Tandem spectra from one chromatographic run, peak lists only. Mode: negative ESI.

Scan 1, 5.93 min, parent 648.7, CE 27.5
617.7 <100.0>; 391.5 <80.1>; 365.4 <56.8>; 390.4 <53.5>; 366.4 <43.8>;
615.6 <36.9>; 618.7 <26.8>; 364.5 <25.0>; 616.8 <22.8>; 599.6 <19.2>;
629.7 <15.7>; 392.5 <14.7>; 407.5 <14.3>; 264.2 <14.0>; 263.3 <13.8>;
348.4 <11.5>; 406.5 <11.0>; 367.5 <9.6>

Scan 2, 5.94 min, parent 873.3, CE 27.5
741.7 <100.0>; 726.7 <55.2>; 752.7 <9.1>; 796.6 <8.7>; 726.1 <6.7>;
811.7 <6.7>; 737.6 <6.5>; 795.9 <4.0>; 751.9 <4.0>; 724.5 <3.2>

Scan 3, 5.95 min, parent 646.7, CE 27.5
390.4 <100.0>; 616.8 <72.7>; 365.4 <47.4>; 364.4 <36.2>; 617.6 <30.2>;
391.4 <25.4>; 614.7 <23.8>; 406.4 <18.4>; 615.8 <18.0>; 263.2 <16.3>;
347.3 <13.6>; 598.6 <13.0>; 366.4 <11.8>; 627.5 <10.3>; 628.6 <10.2>;
599.7 <6.8>; 237.1 <5.5>; 392.4 <4.7>

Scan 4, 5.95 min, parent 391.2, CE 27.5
299.2 <100.0>; 317.2 <45.0>

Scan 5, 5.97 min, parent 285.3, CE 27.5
267.2 <100.0>; 174.1 <72.2>; 201.2 <18.4>; 268.3 <18.3>; 265.2 <12.3>;
189.2 <10.4>; 159.1 <8.2>; 175.1 <6.1>; 123.0 <6.0>; 161.1 <5.7>;
283.2 <4.2>; 163.1 <4.1>; 83.1 <3.9>; 181.1 <3.8>; 137.1 <3.5>;
266.2 <3.4>; 149.1 <3.3>; 109.1 <3.2>

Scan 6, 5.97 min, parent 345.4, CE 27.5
313.3 <100.0>; 314.3 <15.1>; 331.3 <3.9>

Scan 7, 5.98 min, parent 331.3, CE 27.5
313.3 <100.0>; 314.3 <20.8>; 331.2 <4.9>

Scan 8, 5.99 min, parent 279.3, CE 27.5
261.2 <100.0>; 262.3 <12.6>; 243.3 <4.3>; 279.1 <3.0>

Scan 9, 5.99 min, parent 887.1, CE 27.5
823.7 <100.0>; 738.6 <91.2>; 765.5 <57.2>; 824.7 <51.6>; 764.7 <45.2>;
825.8 <40.4>; 739.6 <39.7>; 826.8 <26.7>; 827.7 <17.1>; 808.4 <14.4>;
822.9 <12.1>; 766.5 <11.0>; 809.4 <8.1>; 835.3 <6.8>; 724.5 <6.6>;
751.4 <6.4>; 850.7 <6.0>; 763.5 <5.5>

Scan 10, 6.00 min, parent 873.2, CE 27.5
741.7 <100.0>

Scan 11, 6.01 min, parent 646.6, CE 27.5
390.4 <100.0>; 616.7 <71.0>; 365.4 <59.3>; 614.7 <35.9>; 364.4 <32.7>;
617.7 <30.3>; 391.5 <29.1>; 263.2 <24.8>; 406.4 <19.8>; 615.8 <16.6>;
366.5 <13.7>; 628.6 <12.5>; 598.6 <12.1>; 627.6 <11.5>; 347.3 <10.8>;
599.7 <5.7>; 392.4 <5.6>; 237.3 <5.5>

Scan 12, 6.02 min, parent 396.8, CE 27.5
369.0 <100.0>; 353.3 <58.1>; 351.4 <48.2>; 367.3 <36.7>; 378.6 <32.5>;
366.2 <32.5>; 377.3 <31.9>; 335.4 <23.4>; 379.3 <20.1>; 370.5 <17.5>;
364.2 <17.4>; 382.4 <17.1>; 338.3 <15.3>; 352.6 <14.6>; 337.4 <14.0>;
340.2 <11.5>; 279.3 <10.1>; 324.0 <9.9>

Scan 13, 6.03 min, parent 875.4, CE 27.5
726.6 <100.0>; 741.8 <49.4>; 727.6 <42.2>; 742.6 <26.3>; 743.7 <11.6>;
752.7 <10.3>; 753.6 <10.1>; 712.6 <6.1>; 811.7 <5.4>; 812.6 <4.9>;
713.7 <3.7>; 739.5 <3.5>; 797.5 <3.2>

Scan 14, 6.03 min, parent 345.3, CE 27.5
313.3 <100.0>; 314.3 <20.6>; 331.3 <5.3>

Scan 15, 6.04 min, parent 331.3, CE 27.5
313.3 <100.0>; 314.3 <24.5>; 331.3 <4.6>

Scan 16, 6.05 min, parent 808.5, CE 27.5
646.6 <100.0>; 553.3 <10.0>; 687.4 <9.2>; 757.8 <9.1>; 758.7 <4.4>;
255.2 <4.4>; 365.5 <4.3>; 746.6 <3.8>

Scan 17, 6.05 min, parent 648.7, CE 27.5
617.7 <100.0>; 391.5 <71.3>; 365.4 <53.4>; 390.5 <52.1>; 366.4 <42.4>;
615.6 <31.2>; 618.7 <22.0>; 364.3 <19.0>; 616.6 <19.0>; 263.3 <16.7>;
407.4 <15.4>; 599.7 <12.5>; 392.4 <11.1>; 264.3 <10.9>; 629.6 <9.9>;
406.3 <9.7>; 347.3 <9.3>; 367.5 <9.0>

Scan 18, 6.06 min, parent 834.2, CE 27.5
700.7 <100.0>; 742.8 <85.8>; 686.6 <48.9>; 711.6 <45.9>; 743.8 <41.1>;
701.7 <40.0>; 699.7 <36.3>; 712.5 <31.5>; 741.9 <25.9>; 770.5 <19.9>;
392.4 <15.9>; 474.4 <14.3>; 771.6 <13.9>; 783.7 <11.7>; 702.7 <10.6>;
685.4 <9.7>; 744.7 <9.3>; 772.6 <8.9>

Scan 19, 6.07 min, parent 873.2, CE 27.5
741.7 <100.0>; 741.1 <10.1>; 726.6 <3.8>

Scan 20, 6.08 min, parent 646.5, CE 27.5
390.4 <100.0>; 616.7 <75.3>; 365.4 <52.1>; 617.7 <28.4>; 364.3 <28.4>;
614.7 <27.2>; 391.4 <21.7>; 406.4 <19.8>; 263.3 <19.3>; 615.7 <12.6>;
347.3 <12.5>; 366.5 <12.1>; 627.7 <12.0>; 628.6 <9.9>; 598.7 <8.9>;
237.3 <7.4>; 599.8 <5.3>; 629.7 <4.9>

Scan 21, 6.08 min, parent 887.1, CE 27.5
823.6 <100.0>; 824.6 <63.5>; 738.5 <63.4>; 765.6 <58.6>; 764.6 <39.7>;
825.8 <30.2>; 739.6 <28.2>; 826.6 <26.6>; 827.4 <16.3>; 766.5 <12.9>;
809.6 <12.3>; 808.5 <10.9>; 810.6 <8.8>; 581.3 <7.9>; 850.7 <7.6>;
724.6 <7.3>; 812.7 <5.2>; 822.1 <5.2>

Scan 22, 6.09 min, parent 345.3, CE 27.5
313.3 <100.0>; 314.3 <22.9>; 331.3 <5.2>

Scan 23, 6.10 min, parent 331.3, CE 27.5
313.4 <100.0>; 314.3 <21.3>; 331.3 <4.2>

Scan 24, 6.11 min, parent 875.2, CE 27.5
726.7 <100.0>; 741.7 <45.9>; 727.7 <38.1>; 742.7 <26.6>; 743.7 <12.4>;
752.6 <11.6>; 753.6 <11.1>; 712.6 <7.3>; 811.6 <6.1>; 797.6 <3.5>;
812.6 <3.4>

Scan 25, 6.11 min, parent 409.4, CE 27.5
335.3 <100.0>; 336.2 <23.9>; 391.2 <20.9>; 392.2 <5.6>; 352.3 <4.3>;
349.3 <3.7>

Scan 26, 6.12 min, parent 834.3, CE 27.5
742.7 <100.0>; 700.7 <96.4>; 686.7 <55.6>; 743.7 <44.0>; 701.7 <43.4>;
712.5 <30.1>; 711.5 <28.1>; 699.6 <22.3>; 741.8 <17.0>; 474.4 <15.9>;
770.5 <15.5>; 771.5 <15.2>; 744.8 <14.6>; 392.4 <12.8>; 702.7 <10.6>;
772.6 <8.4>; 713.6 <7.3>; 685.6 <7.2>

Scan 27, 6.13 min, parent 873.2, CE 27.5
741.6 <100.0>

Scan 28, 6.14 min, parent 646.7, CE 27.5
390.4 <100.0>; 616.7 <78.2>; 365.4 <58.9>; 364.4 <37.1>; 617.7 <35.9>;
614.6 <32.6>; 391.4 <27.7>; 263.1 <22.8>; 615.7 <20.5>; 406.3 <18.7>;
627.5 <16.0>; 366.5 <15.3>; 598.7 <15.1>; 347.4 <12.0>; 628.5 <9.7>;
237.3 <7.0>; 407.5 <5.5>; 599.8 <5.3>

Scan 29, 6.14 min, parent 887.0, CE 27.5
823.6 <100.0>; 738.6 <96.2>; 824.6 <85.2>; 765.7 <77.9>; 764.6 <59.8>;
826.7 <40.2>; 825.7 <32.6>; 739.5 <30.7>; 766.7 <16.8>; 808.4 <15.1>;
581.5 <10.9>; 886.9 <10.3>; 809.8 <9.3>; 724.5 <8.6>; 850.7 <7.8>;
737.5 <6.9>; 283.5 <6.8>; 763.6 <6.3>

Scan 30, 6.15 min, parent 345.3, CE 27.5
313.3 <100.0>; 314.3 <14.1>; 331.3 <3.3>

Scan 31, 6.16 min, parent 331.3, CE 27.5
313.3 <100.0>; 314.3 <24.6>; 331.3 <4.8>

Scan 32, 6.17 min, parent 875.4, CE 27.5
726.7 <100.0>; 727.6 <47.4>; 741.8 <45.3>; 742.7 <27.2>; 752.7 <13.1>;
743.7 <11.5>; 753.6 <9.2>; 811.7 <6.4>; 812.7 <5.2>; 712.6 <4.9>;
739.5 <4.3>; 713.7 <3.3>

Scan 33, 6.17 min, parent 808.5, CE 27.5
646.6 <100.0>; 365.3 <6.1>; 687.5 <5.4>

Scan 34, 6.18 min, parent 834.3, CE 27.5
700.8 <100.0>; 686.7 <92.1>; 742.7 <82.7>; 711.6 <56.0>; 712.6 <47.8>;
701.7 <40.7>; 743.7 <39.2>; 770.6 <29.9>; 713.5 <29.0>; 699.7 <26.5>;
771.6 <24.1>; 772.6 <20.8>; 474.4 <18.2>; 392.4 <17.9>; 685.5 <15.9>;
741.8 <15.1>; 702.6 <12.9>; 755.4 <10.5>

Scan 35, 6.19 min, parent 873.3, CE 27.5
741.6 <100.0>; 726.7 <19.7>; 752.6 <3.8>

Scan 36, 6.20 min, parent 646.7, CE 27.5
390.4 <100.0>; 616.7 <84.4>; 365.4 <60.5>; 364.3 <37.5>; 614.6 <35.3>;
617.6 <33.5>; 391.4 <27.1>; 406.4 <21.0>; 627.6 <19.8>; 263.2 <19.1>;
615.7 <15.6>; 347.4 <13.3>; 366.4 <13.2>; 598.7 <11.9>; 628.6 <11.7>;
599.7 <6.4>; 237.2 <6.2>; 407.5 <5.0>

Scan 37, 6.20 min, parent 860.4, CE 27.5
712.7 <100.0>; 798.7 <43.2>; 796.6 <30.7>; 738.6 <28.2>; 799.7 <26.2>;
797.7 <25.3>; 737.6 <20.5>; 800.7 <12.1>; 711.6 <9.9>; 739.5 <9.9>;
824.7 <5.6>; 782.4 <4.6>; 781.5 <4.1>; 769.8 <3.6>; 727.8 <3.5>

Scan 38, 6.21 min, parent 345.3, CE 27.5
313.3 <100.0>; 314.3 <21.9>; 331.3 <5.3>

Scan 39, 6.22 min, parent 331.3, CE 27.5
313.3 <100.0>; 314.3 <16.9>

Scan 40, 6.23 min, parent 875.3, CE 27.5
726.6 <100.0>; 727.6 <48.6>; 741.6 <42.8>; 742.7 <23.6>; 753.7 <10.9>;
743.8 <10.6>; 752.7 <10.0>; 812.8 <6.5>; 811.6 <4.5>; 712.7 <3.6>

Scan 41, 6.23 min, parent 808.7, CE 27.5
646.6 <100.0>; 687.5 <22.3>; 647.6 <12.6>; 746.6 <11.3>; 661.5 <4.6>;
365.5 <4.6>; 731.5 <3.7>; 761.6 <3.4>; 433.4 <3.1>

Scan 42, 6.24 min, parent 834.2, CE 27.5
686.6 <100.0>; 700.7 <90.6>; 742.7 <85.6>; 711.5 <65.9>; 392.3 <59.4>;
474.3 <47.8>; 712.5 <47.7>; 701.7 <37.4>; 743.6 <33.2>; 771.6 <32.3>;
770.5 <31.9>; 699.7 <21.4>; 741.6 <17.0>; 685.4 <16.7>; 713.5 <16.3>;
303.3 <15.6>; 772.7 <13.9>; 393.4 <13.6>

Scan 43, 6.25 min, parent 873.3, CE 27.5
741.6 <100.0>; 726.7 <52.2>; 796.5 <6.3>; 737.7 <5.5>; 811.7 <5.0>;
725.7 <4.9>; 752.7 <4.8>; 825.5 <4.3>; 711.5 <4.2>; 724.4 <4.2>;
810.7 <4.0>; 751.6 <3.8>; 828.8 <3.2>

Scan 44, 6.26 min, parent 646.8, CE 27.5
390.5 <100.0>; 616.7 <81.2>; 365.4 <55.2>; 364.3 <35.7>; 614.6 <34.1>;
617.7 <32.7>; 391.5 <27.9>; 263.2 <22.9>; 406.4 <18.4>; 598.7 <17.1>;
366.4 <14.5>; 615.6 <13.3>; 628.6 <10.6>; 627.6 <10.0>; 347.4 <9.3>;
392.5 <7.3>; 237.1 <7.0>; 599.7 <5.6>

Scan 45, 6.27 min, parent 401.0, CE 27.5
401.0 <100.0>; 294.9 <76.6>; 295.9 <4.4>

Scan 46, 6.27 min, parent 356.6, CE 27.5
294.9 <100.0>; 312.7 <53.0>; 312.0 <28.7>; 311.1 <19.2>; 313.3 <4.1>

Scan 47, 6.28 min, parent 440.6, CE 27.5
400.9 <100.0>; 334.9 <7.4>; 378.3 <7.1>; 379.0 <5.3>; 401.9 <4.6>

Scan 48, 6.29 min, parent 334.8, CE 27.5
294.9 <100.0>; 295.9 <3.6>

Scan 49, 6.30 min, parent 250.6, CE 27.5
206.6 <100.0>; 189.0 <17.9>; 205.1 <6.1>; 179.1 <5.7>; 234.0 <5.0>;
203.1 <4.1>; 235.2 <4.0>; 233.0 <3.8>; 207.7 <3.0>

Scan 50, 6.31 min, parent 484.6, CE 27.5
440.9 <100.0>; 401.0 <12.2>; 442.0 <3.2>

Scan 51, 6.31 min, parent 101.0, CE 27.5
100.9 <100.0>; 56.9 <16.9>

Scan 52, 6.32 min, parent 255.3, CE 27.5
255.1 <100.0>; 236.8 <65.4>; 210.8 <25.1>; 223.0 <23.6>; 181.2 <13.2>;
227.3 <12.6>; 193.2 <11.3>; 90.8 <11.2>; 112.0 <10.6>; 192.1 <9.6>;
198.1 <8.8>; 154.1 <8.5>; 183.0 <8.5>; 224.0 <7.7>; 238.2 <6.5>;
167.4 <5.7>; 137.1 <4.9>; 193.9 <4.7>

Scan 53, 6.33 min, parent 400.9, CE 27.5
400.9 <100.0>; 295.0 <65.2>; 377.9 <7.6>; 383.0 <4.3>; 356.9 <4.0>;
296.1 <2.1>; 387.1 <2.0>

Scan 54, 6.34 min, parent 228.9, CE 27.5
189.0 <100.0>; 184.8 <97.3>; 184.2 <11.5>; 211.0 <9.6>; 167.0 <3.6>;
162.9 <3.5>

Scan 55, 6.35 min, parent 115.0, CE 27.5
115.0 <100.0>; 70.9 <7.6>; 97.0 <0.8>

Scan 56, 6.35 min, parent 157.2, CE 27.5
157.0 <100.0>; 113.0 <8.2>; 139.0 <5.9>; 71.0 <0.9>; 129.0 <0.8>;
94.9 <0.6>; 96.9 <0.6>; 115.0 <0.6>

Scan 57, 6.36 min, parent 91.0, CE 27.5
90.9 <100.0>; 70.8 <5.2>; 59.0 <4.2>; 88.9 <2.4>

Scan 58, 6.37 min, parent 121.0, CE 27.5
120.9 <100.0>; 77.0 <3.6>; 93.1 <1.1>

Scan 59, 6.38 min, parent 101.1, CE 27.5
101.0 <100.0>; 57.0 <10.1>

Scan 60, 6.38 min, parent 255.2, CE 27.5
236.8 <100.0>; 255.1 <17.0>; 237.9 <4.3>; 211.1 <3.6>

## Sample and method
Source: Rattus norvegicus
MS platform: Thermo Q Exactive Orbitrap
Method: negative mode, reversed phase C18-PFP
Material: brain tissue
This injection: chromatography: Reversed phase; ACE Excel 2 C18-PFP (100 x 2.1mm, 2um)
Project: Cocaine administration and withdrawal
